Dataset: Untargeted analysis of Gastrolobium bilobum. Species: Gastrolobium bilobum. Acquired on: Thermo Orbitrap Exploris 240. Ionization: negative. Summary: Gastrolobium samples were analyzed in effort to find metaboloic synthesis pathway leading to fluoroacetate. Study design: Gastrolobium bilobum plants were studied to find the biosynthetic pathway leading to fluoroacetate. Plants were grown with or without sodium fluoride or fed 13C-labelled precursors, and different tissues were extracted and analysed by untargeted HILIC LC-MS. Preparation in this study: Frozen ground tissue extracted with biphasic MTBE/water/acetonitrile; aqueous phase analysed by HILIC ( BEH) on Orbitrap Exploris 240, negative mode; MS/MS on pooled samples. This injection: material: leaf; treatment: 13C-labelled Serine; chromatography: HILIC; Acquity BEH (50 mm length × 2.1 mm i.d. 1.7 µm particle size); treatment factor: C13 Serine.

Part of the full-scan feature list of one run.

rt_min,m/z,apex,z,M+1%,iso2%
0.28,277.0516,7.8e4,-,-,-
0.28,356.0107,7.0e4,-,-,-
0.28,138.8601,6.9e4,-,-,-
0.28,98.9068,5.2e4,-,-,-
0.28,185.8657,3.6e5,-,-,-
0.28,224.9088,2.8e5,-,-,-
0.28,197.8898,2.2e5,-,-,-
0.28,155.8741,1.9e5,-,-,-
0.28,240.9021,1.6e5,-,-,-
0.28,336.8589,8.5e4,-,-,-
0.28,88.0040,6.4e4,-,-,-
0.29,326.0730,3.6e5,-,-,-
0.29,141.8680,2.3e5,-,-,-
0.29,168.8871,2.1e5,-,-,-
0.29,245.8948,2.0e5,-,-,-
0.29,339.0206,1.7e5,-,-,-
0.29,261.0779,1.4e5,-,-,-
0.29,143.8651,1.4e5,-,-,-
0.29,188.9331,1.1e5,-,-,-
0.29,265.8773,1.0e5,-,-,-
0.29,158.8468,8.0e4,-,-,-
0.29,210.8673,7.6e4,-,-,-
0.29,341.8358,6.8e4,-,-,-
0.29,146.9233,6.2e4,-,-,-
0.29,122.8945,5.2e4,-,-,-
0.29,340.8371,5.2e4,-,-,-
0.29,407.0080,5.0e4,-,-,-
0.29,213.8834,1.5e5,-,-,-
0.29,377.0702,9.1e4,-,-,-
0.29,165.0226,7.9e4,-,-,-
0.29,559.3126,7.3e4,-,-,-
0.29,82.9541,5.6e5,-,-,-
0.29,164.8361,3.3e5,-,-,-
0.29,84.9512,1.9e5,-,-,-
0.29,339.8384,1.4e5,-,-,-
0.29,386.8411,9.2e4,-,-,-
0.29,169.9288,8.6e4,-,-,-
0.29,159.8787,8.3e4,-,-,-
0.29,145.9497,7.4e4,-,-,-
0.29,292.8965,6.5e4,-,-,-
0.29,167.9318,1.8e5,-,-,-
0.29,180.8996,1.4e5,-,-,-
0.29,346.1141,5.3e4,-,-,-
0.30,170.8709,1.2e5,-,-,-
0.30,100.9336,5.1e5,-,-,-
0.30,172.8678,5.4e4,-,-,-
0.30,175.9812,9.3e4,-,-,-
0.30,329.1245,7.4e4,-,-,-
0.30,258.9159,1.4e5,-,-,-
0.30,199.9814,1.3e5,-,-,-
0.30,71.0138,1.6e5,-,-,-
0.30,233.9364,1.2e5,-,-,-
0.30,188.9419,7.6e4,-,-,-
0.30,335.8910,6.4e4,-,-,-
0.30,174.9263,5.8e4,-,-,-
0.30,119.9470,5.8e4,-,-,-
0.31,237.0768,6.3e4,-,-,-
0.31,129.9364,1.7e5,-,-,-
0.31,163.8974,9.1e4,-,-,-
0.31,256.0410,5.9e4,-,-,-
0.31,249.9423,5.3e4,-,-,-
0.31,293.1761,5.0e4,-,-,-
0.31,349.8671,8.4e4,-,-,-
0.31,185.9473,5.6e4,-,-,-
0.31,232.9313,5.8e5,-,-,-
0.31,394.0562,1.5e5,-,-,-
0.31,101.9414,5.3e4,-,-,-
0.31,274.8901,4.9e4,-,-,-
0.32,173.9262,4.1e5,-,-,-
0.32,116.9285,2.6e5,-,-,-
0.32,101.9338,2.0e5,-,-,-
0.32,134.8946,1.8e5,-,-,-
0.32,194.9058,1.5e5,-,-,-
0.32,299.9192,1.3e5,-,-,-
0.32,98.9391,7.9e4,-,-,-
0.32,99.9258,7.5e4,-,-,-
0.32,177.9031,5.8e4,-,-,-
0.32,102.9319,5.5e4,-,-,-
0.32,236.9528,4.9e4,-,-,-
0.32,184.0615,1.7e5,-,-,-
0.32,213.8792,1.6e5,-,-,-
0.32,287.0227,1.2e5,-,-,-
0.32,197.9632,1.5e5,-,-,-
0.32,343.2128,6.3e4,-,-,-
0.32,223.9086,5.6e4,-,-,-
0.33,145.9236,2.1e5,-,-,-
0.33,229.9011,7.5e4,-,-,-
0.33,115.9207,9.2e4,-,-,-
0.33,254.0517,6.9e4,-,-,-
0.33,136.8917,6.6e4,-,-,-
0.33,273.8912,5.3e4,-,-,-
0.33,229.9372,3.1e5,-,-,-
0.33,142.9290,9.5e4,-,-,-
0.33,171.9470,7.8e4,-,-,-
0.33,219.0511,6.4e4,-,-,-
0.33,227.0329,5.4e4,-,-,-
0.33,201.0769,5.4e4,-,-,-
0.33,315.8334,5.1e4,-,-,-
0.33,237.0616,7.7e4,-,-,-
0.34,117.0557,3.1e5,-,-,-
0.34,267.9529,4.9e4,-,-,-
0.34,289.0718,5.8e5,1,18,-
0.34,352.0675,2.5e5,-,-,-
0.34,325.0486,1.0e5,-,-,-
0.34,171.0121,6.8e4,-,-,-
0.34,335.0774,2.2e5,1,20,-
0.34,175.0612,2.0e5,1,12,-
0.34,199.9779,1.9e5,-,-,-
0.34,216.9808,1.2e5,-,-,-
0.34,244.0439,6.8e4,-,-,-
0.34,273.0069,5.9e4,-,-,-
0.34,57.9756,5.4e4,-,-,-
0.34,297.1377,5.0e4,-,-,-
0.34,181.0143,8.8e4,-,-,-
0.34,157.8719,5.3e4,-,-,-
0.35,117.0557,4.6e5,-,-,-
0.35,299.0904,4.1e5,1,18,31
0.35,157.0506,3.7e5,1,11,-
0.35,233.9295,1.9e5,1,10,-
0.35,325.1844,1.4e5,-,-,-
0.35,131.0714,6.5e4,-,-,-
0.35,311.1687,2.2e5,1,21,-
0.35,377.1066,2.0e5,-,-,-
0.35,137.0357,1.4e5,-,-,-
0.35,297.1530,1.1e5,-,-,-
0.35,155.8742,8.5e4,-,-,-
0.35,68.9958,8.4e4,-,-,-
0.35,423.1871,6.3e4,-,-,-
0.35,353.0708,6.0e4,-,-,-
0.35,182.9886,6.0e5,-,-,-
0.35,258.9915,8.7e4,-,-,-
0.35,164.0354,8.5e4,-,-,-
0.35,389.1244,1.9e5,1,20,-
0.35,101.0245,8.2e4,-,-,-
0.36,228.9941,3.3e5,-,-,-
0.36,97.0659,1.3e5,-,-,-
0.36,245.0965,1.2e5,-,-,-
0.36,241.9888,7.9e4,-,-,-
0.36,308.0922,7.5e4,-,-,-
0.36,227.0542,7.4e4,-,-,-
0.36,405.1685,6.0e4,-,-,-
0.36,285.9086,5.8e4,-,-,-
0.36,447.0933,1.8e5,1,32,-
0.36,268.0311,5.7e4,-,-,-
0.36,191.9312,5.0e4,-,-,-
0.36,510.0892,7.9e4,-,-,-
0.37,314.0128,5.1e4,-,-,-
0.37,267.1238,4.9e4,-,-,-
0.37,166.0509,3.9e5,-,-,-
0.37,415.1975,2.2e5,1,28,-
0.37,129.9758,1.1e5,-,-,-
0.37,143.0350,7.1e4,-,-,-
0.37,432.1875,3.7e5,-,-,-
0.37,102.9488,9.2e4,-,-,-
0.37,171.8315,7.9e4,-,-,-
0.37,141.8681,7.6e4,-,-,-
0.37,275.9061,7.3e4,-,-,-
0.37,244.9757,9.2e4,-,-,-
0.38,71.0138,4.2e5,-,-,-
0.38,320.0736,1.5e5,-,-,-
0.38,230.0282,1.3e5,-,-,-
0.38,433.1910,8.4e4,-,-,-
0.38,191.9322,5.0e4,-,-,-
0.38,134.8651,2.2e5,-,-,-
0.38,167.8367,1.1e5,-,-,-
0.38,82.9541,9.2e4,-,-,-
0.38,217.0652,8.6e4,-,-,-
0.38,407.1843,5.3e4,-,-,-
0.38,167.0543,5.1e4,-,-,-
0.38,169.8340,1.3e5,-,-,-
0.38,294.0843,6.3e4,-,-,-
0.38,303.0834,5.1e4,-,-,-
0.38,311.0749,4.9e4,-,-,-
0.39,434.2034,3.6e5,1,24,-
0.39,417.2131,2.4e5,1,24,-
0.39,193.0354,2.2e5,-,-,-
0.39,146.0540,1.8e5,-,-,-
0.39,210.0255,1.5e5,-,-,-
0.39,346.0781,1.2e5,-,-,-
0.39,101.0608,1.2e5,-,-,-
0.39,261.0227,1.1e5,-,-,-
0.39,167.9318,6.0e4,-,-,-
0.39,213.0381,5.7e4,-,-,-
0.39,183.0065,8.1e4,-,-,-
0.39,129.0193,6.9e4,-,-,-
0.39,215.0924,6.5e4,-,-,-
0.39,199.9813,7.1e4,-,-,-
0.40,103.0401,7.1e4,-,-,-
0.40,346.1142,6.1e4,-,-,-
0.40,143.8652,5.3e4,-,-,-
0.40,124.9840,2.2e5,-,-,-
0.40,185.8657,1.2e5,-,-,-
0.40,141.8681,8.7e4,-,-,-
0.40,187.0612,8.6e4,-,-,-
0.40,111.0200,6.0e4,-,-,-
0.40,420.1513,1.5e5,1,24,-
0.40,307.1034,9.7e4,-,-,-
0.40,324.0937,9.6e4,-,-,-
0.40,387.1408,5.1e4,-,-,-
0.40,355.0758,2.6e5,1,18,-
